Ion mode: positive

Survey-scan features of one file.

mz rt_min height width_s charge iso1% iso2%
247.128 2.16 4.7e3 2 - - -
257.979 2.17 1.4e4 3 - - -
145.001 2.18 4.3e3 4 - - -
258.130 2.18 2.2e3 10 - - -
241.995 2.18 3.3e3 5 - - -
165.046 2.19 4.3e3 73 - - -
260.922 2.19 2.1e3 3 - - -
236.073 2.19 5.9e3 3 - - -
249.918 2.19 2.1e3 13 - - -
207.110 2.20 1.3e4 2 1 10 -
98.536 2.20 2.5e3 2 - - -
201.043 2.21 6.4e3 2 - - -
231.904 2.21 4.8e3 3 - - -
301.075 2.21 2.5e3 22 - - -
144.999 2.22 4.0e3 5 - - -
232.309 2.22 2.7e3 1 - - -
254.135 2.22 2.0e3 2 - - -
173.079 2.23 2.9e3 3 - - -
357.078 2.23 2.4e3 25 - - -
169.976 2.23 2.2e3 22 - - -
245.917 2.24 2.6e3 9 - - -
485.359 2.24 4.4e3 2 - - -
249.918 2.25 2.3e3 10 - - -
243.181 2.25 2.1e3 2 - - -
118.122 2.26 8.8e3 24 - - -
420.259 2.26 2.8e3 2 - - -
200.996 2.26 2.4e3 25 - - -
257.979 2.27 1.4e4 5 - - -
270.191 2.27 4.9e3 3 - - -
129.978 2.27 3.1e3 4 - - -
229.152 2.27 2.9e3 2 - - -
213.113 2.27 2.7e3 4 - - -
304.177 2.27 2.5e3 2 - - -
282.907 2.28 3.9e3 8 1 16 -
181.071 2.28 9.3e3 2 - - -
195.958 2.28 2.7e3 2 - - -
157.082 2.29 2.2e3 2 - - -
282.903 2.29 4.1e3 4 - - -
201.110 2.30 5.7e3 2 - - -
133.084 2.30 3.9e3 2 - - -
